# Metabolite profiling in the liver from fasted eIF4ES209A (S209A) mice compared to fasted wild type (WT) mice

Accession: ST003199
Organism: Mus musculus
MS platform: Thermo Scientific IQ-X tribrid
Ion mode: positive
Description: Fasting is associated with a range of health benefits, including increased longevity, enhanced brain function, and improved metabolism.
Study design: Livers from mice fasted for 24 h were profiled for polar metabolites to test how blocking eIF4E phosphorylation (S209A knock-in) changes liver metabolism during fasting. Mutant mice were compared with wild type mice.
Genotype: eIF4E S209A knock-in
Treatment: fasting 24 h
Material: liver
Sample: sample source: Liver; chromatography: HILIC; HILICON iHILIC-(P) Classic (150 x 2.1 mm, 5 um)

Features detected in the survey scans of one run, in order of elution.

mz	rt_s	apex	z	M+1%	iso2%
350.163	100	4.6e5	-	-	-
790.559	100	3.2e5	1	41	-
581.309	100	2.4e5	1	37	-
496.273	100	2.4e5	-	-	-
579.293	100	2.3e5	-	-	-
678.470	100	1.7e5	-	-	-
674.439	100	1.7e5	-	-	-
123.080	100	1.5e5	-	-	-
565.314	100	1.4e5	-	-	-
599.319	100	1.3e5	-	-	-
676.455	100	1.3e5	-	-	-
638.403	100	1.2e5	-	-	-
214.180	100	1.2e5	-	-	-
826.593	100	1.2e5	-	-	-
813.684	100	1.1e5	-	-	-
569.309	100	1.1e5	-	-	-
97.065	100	1.0e5	-	-	-
115.075	100	9.9e4	-	-	-
652.416	100	9.3e4	-	-	-
690.470	100	9.2e4	-	-	-
444.347	100	8.0e4	-	-	-
788.544	100	8.0e4	-	-	-
850.596	100	7.5e4	-	-	-
704.519	100	6.9e4	-	-	-
214.126	100	5.4e4	-	-	-
573.303	101	3.6e5	1	27	-
313.274	101	2.3e5	1	18	-
563.265	101	2.0e5	-	-	-
271.079	101	2.0e5	-	-	-
596.354	101	2.0e5	-	-	-
506.242	101	1.7e5	-	-	-
251.185	101	1.4e5	-	-	-
332.218	101	1.4e5	-	-	-
610.372	101	1.3e5	-	-	-
636.423	101	1.3e5	-	-	-
88.021	101	1.1e5	-	-	-
648.423	101	1.1e5	-	-	-
729.589	101	1.0e5	1	45	-
506.329	101	9.2e4	-	-	-
139.112	101	9.1e4	-	-	-
242.175	101	8.6e4	-	-	-
302.207	101	6.8e4	-	-	-
228.159	101	6.8e4	-	-	-
272.168	101	5.6e4	-	-	-
537.283	101	5.4e4	-	-	-
169.133	101	5.3e4	-	-	-
811.669	101	5.0e4	-	-	-
595.349	102	2.8e5	-	-	-
709.458	102	2.5e5	1	46	-
307.202	102	2.4e5	-	-	-
192.102	102	2.3e5	-	-	-
355.233	102	2.3e5	-	-	-
123.117	102	2.1e5	-	-	-
278.142	102	1.5e5	-	-	-
731.605	102	1.3e5	-	-	-
366.203	102	1.3e5	-	-	-
620.392	102	1.0e5	-	-	-
385.274	102	9.8e4	-	-	-
107.085	102	9.6e4	-	-	-
172.116	102	8.9e4	-	-	-
78.174	102	8.8e4	-	-	-
199.133	102	8.4e4	-	-	-
664.419	102	6.7e4	-	-	-
78.176	102	6.7e4	-	-	-
169.086	102	6.4e4	-	-	-
185.627	102	5.9e4	-	-	-
634.409	102	5.8e4	-	-	-
624.388	102	4.3e4	-	-	-
594.377	104	4.7e5	1	30	-
466.389	104	3.6e5	1	27	-
675.543	104	3.2e5	1	36	-
608.391	104	3.2e5	1	35	-
638.439	104	3.0e5	-	-	-
622.408	104	3.0e5	1	31	-
216.196	104	2.8e5	-	-	-
86.096	104	2.7e5	-	-	-
593.333	104	2.6e5	1	30	-
456.405	104	2.6e5	1	30	-
120.081	104	2.1e5	-	-	-
480.405	104	2.0e5	1	23	-
468.405	104	1.8e5	-	-	-
464.314	104	1.6e5	-	-	-
564.360	104	1.5e5	-	-	-
227.128	104	1.2e5	-	-	-
524.277	104	1.2e5	-	-	-
606.376	104	1.1e5	-	-	-
648.394	104	1.1e5	-	-	-
288.193	104	1.1e5	-	-	-
464.373	104	9.9e4	-	-	-
311.269	104	9.6e4	-	-	-
206.140	104	7.0e4	-	-	-
538.351	104	5.4e4	-	-	-
99.055	104	4.8e4	-	-	-
190.107	104	4.1e4	-	-	-
84.287	105	4.3e5	-	-	-
468.369	105	3.8e5	1	34	-
476.374	105	3.8e5	1	30	-
415.233	105	3.4e5	-	-	-
440.374	105	3.2e5	1	34	-
132.102	105	3.0e5	-	-	-
474.358	105	2.8e5	-	-	-
442.389	105	2.6e5	-	-	-
500.279	105	2.6e5	-	-	-
234.152	105	2.6e5	-	-	-
476.307	105	2.2e5	-	-	-
580.434	105	2.1e5	-	-	-
212.165	105	2.0e5	-	-	-
237.123	105	1.9e5	-	-	-
464.388	105	1.3e5	-	-	-
608.465	105	1.3e5	-	-	-
305.187	105	1.2e5	-	-	-
230.175	105	1.1e5	-	-	-
433.244	105	1.1e5	-	-	-
653.396	105	1.0e5	-	-	-
158.096	105	9.2e4	-	-	-
458.363	105	7.8e4	-	-	-
554.255	105	7.6e4	-	-	-
72.081	105	7.2e4	-	-	-
86.060	105	5.5e4	-	-	-
248.163	105	3.9e4	-	-	-
432.281	107	3.8e5	-	-	-
156.138	107	2.7e5	-	-	-
995.599	107	2.6e5	1	50	-
538.282	107	2.6e5	1	18	-
997.617	107	2.5e5	1	61	-
472.343	107	2.1e5	-	-	-
453.282	107	1.7e5	-	-	-
639.381	107	1.7e5	-	-	-
993.584	107	1.5e5	-	-	-
438.299	107	1.5e5	-	-	-
578.418	107	1.4e5	-	-	-
226.144	107	1.1e5	-	-	-
554.229	107	9.4e4	-	-	-
313.176	107	5.4e4	-	-	-
969.584	108	4.2e5	1	46	-
444.384	108	2.6e5	1	28	-
476.277	108	2.3e5	-	-	-
572.370	108	2.2e5	-	-	-
371.229	108	1.8e5	-	-	-
438.358	108	1.6e5	-	-	-
690.352	108	1.4e5	-	-	-
106.085	108	1.3e5	-	-	-
106.588	108	9.9e4	-	-	-
106.591	108	9.0e4	-	-	-
353.220	108	7.7e4	-	-	-
330.204	108	5.5e4	-	-	-
177.112	110	4.7e5	-	-	-
548.371	110	4.7e5	1	32	-
324.846	110	4.4e5	-	-	-
412.343	110	4.1e5	1	31	-
322.848	110	3.3e5	-	-	-
121.966	110	2.6e5	-	-	-
233.150	110	2.5e5	-	-	-
219.113	110	2.2e5	-	-	-
234.133	110	2.1e5	-	-	-
436.283	110	2.0e5	-	-	-
326.844	110	1.8e5	-	-	-
399.358	110	1.3e5	-	-	-
106.087	110	1.0e5	-	-	-
418.262	110	9.8e4	-	-	-
142.084	110	9.2e4	-	-	-
142.087	110	8.7e4	-	-	-
452.278	111	3.7e5	-	-	-
131.091	111	3.5e5	-	-	-
420.311	111	3.3e5	-	-	-
282.279	111	3.2e5	-	-	-
237.911	111	3.1e5	-	-	-
189.123	111	2.9e5	-	-	-
480.345	111	2.9e5	-	-	-
131.095	111	2.8e5	-	-	-
430.368	111	2.7e5	-	-	-
977.655	111	2.7e5	-	-	-
973.624	111	2.1e5	-	-	-
218.121	111	2.0e5	-	-	-
536.372	111	1.7e5	-	-	-
566.323	111	1.6e5	-	-	-
103.956	111	1.6e5	-	-	-
562.328	111	1.5e5	-	-	-
100.085	111	1.4e5	-	-	-
136.084	111	9.8e4	-	-	-
210.899	111	9.7e4	-	-	-
131.342	111	9.2e4	-	-	-
136.087	111	7.9e4	-	-	-
131.345	111	7.5e4	-	-	-
283.175	113	4.0e5	-	-	-
334.143	113	1.5e5	-	-	-
298.274	113	1.5e5	-	-	-
196.097	114	4.6e5	-	-	-
130.087	114	3.1e5	-	-	-
949.625	114	3.0e5	1	42	-
130.337	114	1.1e5	-	-	-
558.296	114	9.7e4	-	-	-
113.300	114	9.1e4	-	-	-
130.590	114	8.2e4	-	-	-
548.300	116	4.2e5	1	26	-
130.084	116	3.5e5	-	-	-
124.334	116	3.4e5	-	-	-
124.337	116	3.3e5	-	-	-
508.376	116	2.8e5	1	43	-
470.384	116	2.6e5	1	26	-
